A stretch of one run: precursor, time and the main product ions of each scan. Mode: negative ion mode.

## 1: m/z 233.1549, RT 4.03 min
mz | 57.9502 | 97.9556 | 136.0166 | 233.1547
Abund | 0.8 | 0.9 | 0.9 | 100.0

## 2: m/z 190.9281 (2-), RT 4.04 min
mz | 58.9578 | 87.9241 | 102.9477 | 146.9378
Abund | 8.4 | 4.3 | 100.0 | 30.1

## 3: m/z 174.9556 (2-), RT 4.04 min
mz | 118.9653 | 146.9604 | 174.9556
Abund | 20.1 | 100.0 | 10.3

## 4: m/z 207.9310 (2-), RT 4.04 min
mz | 61.9871 | 87.9242 | 88.9321 | 103.9192 | 104.9269 | 105.9349 | 106.9429 | 118.9427 | 123.9456 | 179.9358
Abund | 11.2 | 75.0 | 4.8 | 100.0 | 11.4 | 7.4 | 4.9 | 5.8 | 8.4 | 22.7

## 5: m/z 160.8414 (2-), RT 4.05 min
mz | 65.2671 | 73.0283 | 88.9902 | 92.9269 | 97.6846 | 104.9849 | 116.9852 | 132.9799 | 136.4688 | 160.8414
Abund | 1.3 | 2.4 | 1.7 | 2.3 | 1.3 | 3.1 | 1.5 | 12.7 | 1.5 | 100.0

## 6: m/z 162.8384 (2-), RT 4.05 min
mz | 51.4449 | 51.4477 | 74.9527 | 79.2937 | 94.9242 | 106.7077 | 118.9916 | 119.0492 | 162.8384 | 167.2137
Abund | 3.3 | 1.6 | 1.7 | 1.5 | 2.3 | 1.5 | 11.6 | 3.7 | 100.0 | 1.4

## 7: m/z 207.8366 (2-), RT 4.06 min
mz | 61.9872 | 87.9242 | 103.9192 | 104.9270 | 125.8723 | 127.8693 | 159.8594 | 162.8385 | 163.8463 | 179.9361
Abund | 8.5 | 81.1 | 96.5 | 12.5 | 57.2 | 100.0 | 16.5 | 33.8 | 46.9 | 23.3

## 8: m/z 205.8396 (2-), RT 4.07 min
mz | 125.8723 | 157.8624 | 160.8414 | 161.8492
Abund | 100.0 | 17.4 | 24.3 | 29.4

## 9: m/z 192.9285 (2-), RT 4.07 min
mz | 89.9248 | 90.9325 | 102.9325 | 102.9478 | 105.9200 | 130.9384 | 146.9225
Abund | 5.5 | 100.0 | 44.0 | 5.9 | 4.1 | 9.1 | 33.0

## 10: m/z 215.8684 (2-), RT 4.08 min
mz | 125.8722 | 126.8802 | 157.8623 | 218.8750
Abund | 100.0 | 5.5 | 17.4 | 5.0

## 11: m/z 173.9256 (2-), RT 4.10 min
mz | 85.9456 | 99.9248 | 100.9325 | 101.9406 | 115.9197 | 116.9276 | 129.9351 | 146.9604 | 176.9310
Abund | 19.9 | 98.1 | 32.5 | 7.5 | 59.3 | 100.0 | 7.0 | 9.6 | 4.7

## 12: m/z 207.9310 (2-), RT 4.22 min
mz | 87.9242 | 88.9318 | 101.9398 | 103.9192 | 104.9267 | 105.9348 | 106.9428 | 118.9427 | 145.9300 | 179.9361
Abund | 93.4 | 11.0 | 7.0 | 100.0 | 11.7 | 10.8 | 7.2 | 7.0 | 7.7 | 22.6

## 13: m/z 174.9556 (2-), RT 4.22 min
mz | 116.9275 | 118.9653 | 146.9603 | 174.9557
Abund | 9.7 | 20.7 | 100.0 | 11.5

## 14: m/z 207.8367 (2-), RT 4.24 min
mz | 87.9242 | 88.9321 | 103.9192 | 104.9270 | 125.8722 | 127.8693 | 159.8592 | 162.8385 | 163.8462 | 179.9359
Abund | 91.6 | 12.4 | 100.0 | 11.6 | 49.6 | 90.6 | 10.1 | 26.6 | 35.1 | 26.5

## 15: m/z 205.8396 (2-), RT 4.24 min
mz | 85.9289 | 101.9240 | 125.8723 | 157.8624 | 160.8415 | 161.8492 | 205.8397
Abund | 4.2 | 4.9 | 100.0 | 16.4 | 25.0 | 27.6 | 4.2

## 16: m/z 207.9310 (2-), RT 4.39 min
mz | 87.9241 | 88.9319 | 101.9398 | 103.9191 | 104.9266 | 105.9344 | 106.9424 | 118.9430 | 145.9296 | 179.9362
Abund | 82.5 | 10.7 | 5.7 | 100.0 | 13.1 | 7.1 | 6.3 | 5.3 | 12.4 | 20.6

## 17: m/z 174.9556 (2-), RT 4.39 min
mz | 116.9276 | 118.9653 | 146.9604 | 174.9554
Abund | 8.2 | 19.6 | 100.0 | 11.9

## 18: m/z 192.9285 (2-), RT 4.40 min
mz | 89.9244 | 90.9324 | 102.9324 | 130.9384 | 146.9225 | 148.8990 | 164.8937
Abund | 7.2 | 100.0 | 38.1 | 8.5 | 27.1 | 4.8 | 5.0

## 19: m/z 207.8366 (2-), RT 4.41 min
mz | 87.9242 | 88.9320 | 103.9192 | 125.8722 | 127.8692 | 145.9297 | 159.8593 | 162.8383 | 163.8463 | 179.9358
Abund | 89.5 | 10.4 | 100.0 | 48.3 | 89.9 | 10.6 | 11.6 | 28.9 | 39.2 | 23.5

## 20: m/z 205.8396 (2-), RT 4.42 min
mz | 85.9288 | 101.9238 | 125.8722 | 157.8624 | 160.8414 | 161.8492
Abund | 4.5 | 4.9 | 100.0 | 15.8 | 21.0 | 25.5

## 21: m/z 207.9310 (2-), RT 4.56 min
mz | 87.9242 | 88.9320 | 103.9191 | 104.9270 | 105.9347 | 106.9427 | 118.9427 | 123.9456 | 145.9298 | 179.9355
Abund | 93.5 | 13.5 | 100.0 | 14.1 | 9.4 | 6.6 | 5.5 | 6.8 | 8.5 | 24.0

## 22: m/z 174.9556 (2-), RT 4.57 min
mz | 116.9276 | 118.9652 | 146.9604 | 174.9557
Abund | 7.5 | 20.1 | 100.0 | 12.3

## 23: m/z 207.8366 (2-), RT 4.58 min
mz | 87.9242 | 88.9320 | 103.9192 | 104.9270 | 125.8722 | 127.8693 | 159.8595 | 162.8384 | 163.8462 | 179.9356
Abund | 88.1 | 12.0 | 100.0 | 11.6 | 52.1 | 95.7 | 12.2 | 32.7 | 35.8 | 24.5

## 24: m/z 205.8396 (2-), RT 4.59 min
mz | 85.9288 | 101.9240 | 125.8722 | 157.8622 | 160.8414 | 161.8493
Abund | 4.1 | 4.0 | 100.0 | 17.8 | 19.2 | 27.3

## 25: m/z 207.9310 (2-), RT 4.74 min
mz | 87.9243 | 88.9321 | 103.9192 | 104.9270 | 105.9348 | 118.9429 | 123.9454 | 145.9300 | 179.9358
Abund | 94.9 | 11.5 | 100.0 | 11.6 | 10.2 | 6.9 | 4.6 | 8.5 | 22.3

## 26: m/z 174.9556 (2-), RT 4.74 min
mz | 116.9277 | 118.9653 | 146.9604 | 174.9554
Abund | 5.6 | 17.4 | 100.0 | 10.0

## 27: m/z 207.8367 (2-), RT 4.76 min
mz | 87.9242 | 103.9192 | 104.9271 | 105.9351 | 125.8723 | 127.8693 | 159.8597 | 162.8385 | 163.8461 | 179.9358
Abund | 87.0 | 100.0 | 11.3 | 12.1 | 43.7 | 90.6 | 12.4 | 30.1 | 39.2 | 25.9

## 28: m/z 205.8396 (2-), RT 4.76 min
mz | 125.8723 | 157.8623 | 160.8414 | 161.8493
Abund | 100.0 | 18.3 | 21.4 | 30.5

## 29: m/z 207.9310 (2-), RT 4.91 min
mz | 87.9242 | 88.9319 | 101.9400 | 103.9191 | 104.9271 | 105.9347 | 106.9428 | 118.9427 | 145.9301 | 179.9356
Abund | 92.7 | 8.5 | 5.5 | 100.0 | 9.9 | 9.3 | 7.2 | 5.7 | 6.5 | 21.2

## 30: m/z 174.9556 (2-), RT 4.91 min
mz | 116.9274 | 118.9654 | 146.9604 | 174.9554
Abund | 6.3 | 18.1 | 100.0 | 11.7

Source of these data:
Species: Homo sapiens
Instrument: Thermo Q Exactive HF hybrid Orbitrap
Method: reversed phase C18, negative mode, targeted PRM, derivatized SCFA
Time: mid-childhood
Material: stool
Clinical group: no peanut allergy
This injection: chromatography: Reversed phase; Acquity BEH C18 (150 x 2mm, 1.7um); treatment: control_mid-childhood
Data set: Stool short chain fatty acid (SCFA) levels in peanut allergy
